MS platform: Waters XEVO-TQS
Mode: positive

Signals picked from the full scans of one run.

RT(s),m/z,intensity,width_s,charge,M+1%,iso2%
15,832.690,2.7e7,13,-,-,-
18,686.435,2.7e7,8,-,-,-
18,832.626,2.6e7,9,-,-,-
19,240.202,3.1e7,25,-,-,-
19,694.692,2.8e7,8,-,-,-
21,536.141,2.9e7,27,-,-,-
21,535.757,2.8e7,11,-,-,-
21,694.756,2.7e7,19,-,-,-
23,737.257,2.8e7,7,-,-,-
25,716.006,2.9e7,7,-,-,-
30,833.010,2.9e7,25,-,-,-
32,409.461,3.2e7,57,-,-,-
32,832.818,2.9e7,46,-,-,-
32,831.602,2.8e7,24,-,-,-
33,734.376,2.8e7,13,-,-,-
37,535.885,3.1e7,40,-,-,-
38,487.685,3.0e7,13,-,-,-
38,716.070,3.0e7,16,-,-,-
38,694.820,2.7e7,8,-,-,-
38,515.850,2.7e7,26,-,-,-
40,240.202,2.8e7,6,-,-,-
41,760.235,3.0e7,31,-,-,-
42,715.942,3.1e7,40,-,-,-
43,408.693,3.0e7,31,-,-,-
43,832.370,2.9e7,7,-,-,-
45,535.821,2.9e7,13,-,-,-
45,612.313,2.8e7,13,-,-,-
47,716.006,3.1e7,43,-,-,-
47,833.138,2.6e7,13,-,-,-
48,694.628,2.9e7,22,-,-,-
48,712.550,2.6e7,21,-,-,-
49,832.242,2.9e7,31,-,-,-
49,832.562,2.6e7,24,-,-,-
50,832.946,2.8e7,17,-,-,-
51,694.692,2.9e7,16,-,-,-
51,832.754,2.9e7,27,-,-,-
51,694.756,2.8e7,8,-,-,-
53,240.330,2.6e7,10,-,-,-
54,609.433,3.1e7,47,-,-,-
54,832.498,2.8e7,14,-,-,-
54,832.306,2.5e7,14,-,-,-
56,734.312,3.2e7,10,-,-,-
58,715.878,3.0e7,43,-,-,-
58,612.313,3.0e7,22,-,-,-
58,716.070,2.9e7,21,-,-,-
59,535.821,2.6e7,9,-,-,-
62,535.949,2.6e7,14,-,-,-
63,692.323,3.4e7,21,-,-,-
64,832.882,3.0e7,25,-,-,-
65,536.141,2.7e7,6,-,-,-
67,760.235,2.9e7,7,-,-,-
67,536.077,2.9e7,11,-,-,-
67,240.266,2.7e7,19,-,-,-
70,734.312,3.2e7,18,-,-,-
70,737.257,2.7e7,14,-,-,-
70,832.498,2.6e7,8,-,-,-
70,686.435,2.6e7,7,-,-,-
73,535.821,2.7e7,8,-,-,-
74,240.138,3.0e7,56,-,-,-
75,240.202,3.1e7,27,-,-,-
75,240.266,2.9e7,7,-,-,-
75,240.458,2.3e7,6,-,-,-
77,240.010,2.8e7,5,-,-,-
78,515.850,2.7e7,8,-,-,-
80,759.595,3.3e7,5,-,-,-
80,759.659,3.2e7,9,-,-,-
81,612.249,3.7e7,10,-,-,-
81,612.185,3.6e7,10,-,-,-
81,759.275,3.4e7,5,-,-,-
81,686.307,3.3e7,13,-,-,-
81,759.403,3.1e7,7,-,-,-
81,760.235,3.0e7,5,-,-,-
81,759.979,3.0e7,13,-,-,-
81,759.531,3.0e7,5,-,-,-
81,832.114,2.9e7,11,-,-,-
82,611.609,3.9e7,11,-,-,-
82,694.500,3.5e7,8,-,-,-
82,831.858,3.1e7,9,-,-,-
82,832.050,3.1e7,8,-,-,-
82,535.885,3.1e7,8,-,-,-
82,535.949,3.0e7,8,-,-,-
82,831.922,3.0e7,9,-,-,-
82,831.986,2.9e7,9,-,-,-
82,612.313,2.9e7,9,-,-,-
85,452.990,1.3e8,7,-,-,-
85,453.054,1.3e8,7,-,-,-
85,453.118,1.3e8,7,-,-,-
85,452.862,1.3e8,7,-,-,-
85,453.182,1.3e8,7,-,-,-
85,453.246,1.3e8,7,-,-,-
85,452.798,1.3e8,7,-,-,-
85,452.734,1.3e8,7,-,-,-
85,452.926,1.3e8,7,-,-,-
85,452.670,1.3e8,7,-,-,-
85,453.310,1.3e8,6,-,-,-
85,453.374,1.3e8,6,-,-,-
85,452.606,1.3e8,6,-,-,-
85,452.542,9.7e7,7,-,-,-
85,453.438,9.3e7,6,-,-,-
85,453.502,7.8e7,5,-,-,-
85,415.286,7.2e7,5,-,-,-
85,415.158,7.1e7,6,-,-,-
85,414.838,7.0e7,5,-,-,-
85,415.030,6.9e7,6,-,-,-
85,415.094,6.9e7,6,-,-,-
85,414.902,6.8e7,6,-,-,-
85,414.966,6.7e7,6,-,-,-
85,415.222,6.7e7,6,-,-,-
85,453.566,6.2e7,5,-,-,-
85,414.774,5.9e7,5,-,-,-
85,453.630,5.1e7,5,-,-,-
85,454.206,4.7e7,5,-,-,-
85,453.822,4.6e7,5,-,-,-
85,148.908,4.2e7,6,-,-,-
85,149.228,4.1e7,5,-,-,-
85,760.043,3.2e7,11,-,-,-
85,715.878,2.9e7,8,-,-,-
86,536.013,2.9e7,8,-,-,-
88,347.175,6.2e7,15,-,-,-
88,346.983,6.1e7,15,-,-,-
88,347.111,6.0e7,15,-,-,-
89,515.850,4.1e7,7,-,-,-
90,487.685,4.9e7,40,-,-,-
90,459.775,4.6e7,6,-,-,-
90,487.749,3.6e7,5,-,-,-
91,240.330,5.4e7,8,-,-,-
91,240.010,5.1e7,9,-,-,-
91,240.458,4.5e7,9,-,-,-
91,326.241,2.6e7,5,-,-,-
91,326.369,2.5e7,5,-,-,-
93,240.202,5.9e7,9,-,-,-
93,240.138,5.8e7,10,-,-,-
93,240.266,5.7e7,9,-,-,-
93,240.074,5.4e7,9,-,-,-
93,362.666,5.2e7,8,-,-,-
93,240.394,5.0e7,9,-,-,-
93,239.882,4.2e7,9,-,-,-
93,240.522,4.1e7,7,-,-,-
93,239.818,3.8e7,7,-,-,-
93,305.692,3.4e7,8,-,-,-
93,388.144,3.3e7,5,-,-,-
93,388.336,3.3e7,6,-,-,-
93,388.272,3.2e7,5,-,-,-
93,388.208,3.2e7,7,-,-,-
93,387.952,3.1e7,5,-,-,-
93,388.080,3.1e7,6,-,-,-
93,362.730,3.1e7,6,-,-,-
93,334.756,3.1e7,7,-,-,-
93,326.433,3.0e7,7,-,-,-
93,388.528,2.9e7,6,-,-,-
93,240.586,2.8e7,5,-,-,-
93,388.016,2.7e7,6,-,-,-
93,347.943,2.6e7,5,-,-,-
93,326.305,2.6e7,5,-,-,-
93,348.263,2.4e7,5,-,-,-
93,346.342,2.4e7,5,-,-,-
94,303.644,7.3e7,17,-,-,-
94,239.946,4.7e7,9,-,-,-
94,388.464,3.2e7,6,-,-,-
94,388.400,3.1e7,5,-,-,-
94,326.177,2.8e7,5,-,-,-
94,148.908,2.7e7,8,-,-,-
94,348.007,2.6e7,8,-,-,-
94,149.228,2.5e7,8,-,-,-
94,346.534,2.4e7,8,-,-,-
94,346.150,2.4e7,5,-,-,-
94,326.113,2.4e7,5,-,-,-
94,348.391,2.4e7,6,-,-,-
94,348.135,2.3e7,7,-,-,-
94,348.199,2.3e7,9,-,-,-
94,348.327,2.2e7,5,-,-,-
95,453.566,2.8e7,5,-,-,-
95,454.142,2.3e7,5,-,-,-
95,347.879,2.3e7,7,-,-,-
96,149.164,2.8e7,9,-,-,-
96,148.972,2.7e7,8,-,-,-
96,415.030,2.6e7,5,-,-,-
96,414.966,2.6e7,6,-,-,-
96,454.014,2.5e7,5,-,-,-
96,453.630,2.4e7,5,-,-,-
96,453.694,2.3e7,5,-,-,-
96,414.902,2.3e7,6,-,-,-
105,833.202,3.0e7,14,-,-,-
105,409.461,2.7e7,10,-,-,-
106,738.217,3.7e7,9,-,-,-
106,833.970,2.8e7,15,-,-,-
107,738.153,4.2e7,13,-,-,-
107,737.769,4.1e7,13,-,-,-
107,694.500,3.9e7,125,-,-,-
107,831.730,3.7e7,130,-,-,-
107,327.330,3.7e7,137,-,-,-
107,712.550,3.2e7,30,-,-,-
107,832.882,3.0e7,57,-,-,-
107,832.306,2.7e7,24,-,-,-
107,760.299,2.5e7,22,-,-,-
107,686.499,2.4e7,9,-,-,-
109,737.577,4.7e7,15,-,-,-
109,737.705,4.5e7,11,-,-,-
109,709.285,4.2e7,123,-,-,-
109,737.641,4.1e7,13,-,-,-
